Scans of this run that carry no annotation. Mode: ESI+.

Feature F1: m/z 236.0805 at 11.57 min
> 84.9610|44
> 111.0458|56
> 155.0701|300
> 163.0276|137
> 169.9352|122
> 173.0834|59
> 181.0647|45
> 183.9122|260
> 185.9308|60
> 201.9224|237
> 203.9381|175
> 213.9223|999
> 214.0853|132
> 214.9225|90
> 219.9330|98
> 231.9327|146
> 236.0803|388

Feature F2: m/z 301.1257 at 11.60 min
> 84.9609|54
> 91.9256|49
> 116.9099|27
> 195.8983|51
> 206.8895|44
> 213.9084|33
> 224.9003|65
> 236.8801|53
> 251.8891|176
> 254.8534|131
> 254.8914|38
> 256.8554|43
> 267.8982|33
> 274.9037|35
> 277.8681|69
> 301.1254|999

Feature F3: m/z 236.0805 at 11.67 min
> 111.0455|52
> 155.0702|292
> 163.0276|146
> 169.9327|138
> 173.0833|62
> 183.9148|241
> 185.9305|60
> 201.9227|247
> 203.9383|188
> 213.9224|999
> 214.0889|113
> 214.9270|62
> 219.9330|104
> 229.0787|48
> 231.9332|180
> 236.0843|411

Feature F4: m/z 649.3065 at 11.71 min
> 79.8896|46
> 83.0501|46
> 111.0457|205
> 127.0767|64
> 155.0723|999
> 156.0751|64
> 173.0833|254
> 198.8481|43
> 217.1066|295
> 275.2952|42

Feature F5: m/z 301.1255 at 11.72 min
> 114.0265|35
> 115.9012|23
> 123.8561|26
> 145.1663|29
> 155.0707|35
> 195.8975|36
> 200.9578|34
> 209.9587|40
> 229.0269|35
> 251.8891|144
> 254.8512|66
> 277.8682|50
> 278.9005|46
> 298.8697|38
> 301.1253|999

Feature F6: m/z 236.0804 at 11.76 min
> 111.0456|67
> 155.0724|292
> 163.0277|154
> 169.9328|171
> 173.0833|63
> 181.0651|42
> 183.9121|216
> 185.9297|61
> 193.1001|49
> 201.9224|249
> 203.9382|187
> 213.9224|999
> 214.0889|103
> 214.9262|67
> 219.9330|96
> 231.9328|159
> 236.0803|358

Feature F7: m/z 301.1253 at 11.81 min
> 84.9613|32
> 136.0629|33
> 150.8805|28
> 155.0726|34
> 224.9024|29
> 236.8810|30
> 240.0717|29
> 251.8882|62
> 256.8555|31
> 267.8962|35
> 301.1255|999

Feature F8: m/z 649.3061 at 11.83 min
> 98.0616|42
> 111.0451|96
> 155.0723|999
> 156.0749|53
> 173.0834|288
> 217.1104|325
> 389.1854|58
> 446.1124|49
> 488.2900|53
> 490.5670|53
> 649.3127|144

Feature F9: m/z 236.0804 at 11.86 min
> 84.9610|58
> 111.0454|54
> 155.0702|321
> 163.0278|147
> 169.9328|132
> 172.0594|59
> 173.0831|59
> 177.0567|46
> 181.0409|50
> 183.9121|243
> 185.9306|66
> 193.0995|44
> 201.9257|246
> 203.9385|191
> 213.9223|999
> 214.0852|91
> 214.9267|73
> 219.9363|107
> 231.9329|172
> 236.0802|486

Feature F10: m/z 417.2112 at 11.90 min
> 83.0504|94
> 84.9608|57
> 101.0613|61
> 111.0457|394
> 129.0557|241
> 155.0703|999
> 173.0833|908
> 217.1068|464
> 266.9143|71
> 345.1581|139
> 417.2129|468

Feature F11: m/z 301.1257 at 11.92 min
> 84.9610|31
> 91.9257|32
> 159.9474|22
> 251.8882|36
> 254.8509|28
> 301.1256|999

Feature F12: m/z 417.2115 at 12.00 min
> 83.0505|81
> 101.0612|61
> 111.0456|434
> 129.0564|267
> 147.0662|42
> 155.0701|999
> 156.0752|68
> 173.0833|775
> 174.0862|58
> 183.1038|41
> 199.0981|49
> 217.1068|570
> 227.1298|78
> 345.1601|177
> 417.2115|337

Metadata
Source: Homo sapiens
Instrument: Q Exactive
Preparation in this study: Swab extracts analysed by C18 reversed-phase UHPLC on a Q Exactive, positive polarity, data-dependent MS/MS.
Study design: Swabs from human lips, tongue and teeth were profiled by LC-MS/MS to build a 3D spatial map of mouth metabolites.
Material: mouth swab
Method: C18 RP-UHPLC, Q Exactive, positive mode
Data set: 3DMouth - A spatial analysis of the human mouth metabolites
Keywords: Human, Swab, Mouth, Teeth
MassIVE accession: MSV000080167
